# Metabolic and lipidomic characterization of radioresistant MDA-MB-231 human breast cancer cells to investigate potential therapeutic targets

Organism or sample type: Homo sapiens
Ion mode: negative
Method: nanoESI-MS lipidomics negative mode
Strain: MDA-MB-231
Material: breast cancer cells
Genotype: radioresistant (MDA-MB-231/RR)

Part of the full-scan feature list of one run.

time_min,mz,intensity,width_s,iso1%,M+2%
0.09,832.0,3.7e3,1,-,-
0.09,693.4,3.2e3,6,-,-
0.09,550.1,4.4e3,3,-,-
0.09,836.3,3.5e3,8,-,-
0.10,609.7,6.8e3,7,-,-
0.10,596.9,3.6e3,1,-,-
0.10,1060.3,3.5e3,1,-,-
0.10,693.6,3.2e3,7,-,-
0.10,622.0,3.0e3,4,-,-
0.10,633.9,3.6e3,12,-,-
0.10,749.6,3.5e3,3,-,-
0.10,557.5,3.5e3,1,-,-
0.10,1063.3,3.2e3,6,-,-
0.10,767.5,3.1e3,1,-,-
0.10,595.8,5.2e3,2,-,-
0.10,1066.4,5.0e3,9,-,-
0.10,618.0,4.6e3,2,64,-
0.10,591.0,4.0e3,8,-,-
0.10,626.3,3.8e3,6,-,-
0.10,549.4,3.6e3,7,-,-
0.10,643.0,3.5e3,14,-,-
0.10,1014.4,3.0e3,10,-,-
0.10,836.6,3.3e3,6,-,-
0.10,604.8,3.3e3,8,-,-
0.10,757.6,3.1e3,1,-,-
0.10,600.4,3.8e3,6,-,-
0.10,1087.1,3.1e3,5,-,-
0.10,1061.8,3.1e3,6,-,-
0.10,1059.4,3.0e3,6,-,-
0.11,886.6,5.7e3,3,-,-
0.11,766.5,3.6e3,8,-,-
0.11,641.0,3.5e3,6,-,-
0.11,835.9,3.3e3,1,-,-
0.11,1069.6,3.1e3,2,61,-
0.11,883.6,3.0e3,7,-,-
0.11,567.4,5.1e3,3,-,-
0.11,598.1,4.9e3,12,-,-
0.11,1094.1,3.4e3,4,69,-
0.11,1070.0,3.4e3,10,57,-
0.11,775.5,4.4e3,6,-,-
0.11,579.1,6.3e3,3,-,-
0.11,1087.5,3.6e3,5,-,-
0.11,1044.2,3.3e3,8,-,-
0.11,1110.2,3.2e3,2,-,-
0.12,593.6,5.9e3,2,-,-
0.12,551.3,3.7e3,5,-,-
0.12,1063.7,3.7e3,3,-,-
0.12,539.9,3.1e3,3,-,-
0.12,582.3,6.6e3,5,-,-
0.12,784.1,5.0e3,8,-,-
0.12,593.1,4.7e3,7,-,-
0.12,833.3,4.3e3,10,-,-
0.12,552.0,4.0e3,9,-,-
0.12,642.0,3.8e3,8,-,-
0.12,844.4,3.6e3,8,-,-
0.12,774.7,3.1e3,2,-,-
0.12,658.1,3.1e3,2,-,-
0.12,790.3,5.4e3,10,-,-
0.12,616.5,5.4e3,2,-,-
0.12,556.5,4.8e3,5,-,-
0.12,613.5,4.5e3,11,-,-
0.12,560.5,4.4e3,2,-,-
0.12,1065.3,3.8e3,8,-,-
0.12,749.5,3.6e3,3,-,-
0.12,628.0,3.2e3,14,-,-
0.12,606.8,6.9e3,9,-,-
0.12,592.0,6.0e3,1,-,-
0.12,597.1,4.9e3,6,-,-
0.12,551.4,4.8e3,6,-,-
0.12,806.4,4.3e3,4,-,-
0.12,835.6,4.2e3,6,-,-
0.12,596.6,4.2e3,1,-,-
0.12,575.6,3.7e3,3,-,-
0.12,1037.5,3.5e3,2,-,-
0.12,745.6,3.5e3,10,-,-
0.12,820.5,3.1e3,6,76,-
0.12,509.0,5.1e3,6,-,-
0.12,1067.7,4.2e3,4,82,-
0.12,864.6,3.8e3,7,61,-
0.12,861.6,3.7e3,3,-,-
0.12,816.3,3.0e3,5,-,-
0.13,583.9,7.1e3,3,-,-
0.13,1039.4,4.0e3,5,103,-
0.13,1088.4,3.5e3,11,-,-
0.13,567.6,3.4e3,2,-,-
0.13,534.2,3.3e3,1,-,-
0.13,610.0,7.3e3,2,-,-
0.13,552.4,3.8e3,1,-,-
0.13,632.6,3.8e3,2,-,-
0.13,792.5,3.3e3,5,-,-
0.13,609.5,6.4e3,6,-,-
0.13,764.4,3.5e3,4,-,-
0.13,865.5,3.2e3,7,-,-
0.13,746.5,3.1e3,8,-,-
0.13,759.3,5.3e3,6,-,-
0.13,606.2,5.0e3,5,-,-
0.13,1064.6,3.9e3,4,-,-
0.13,540.0,3.7e3,11,-,-
0.13,716.5,3.7e3,10,-,-
0.14,624.3,3.8e3,2,-,-
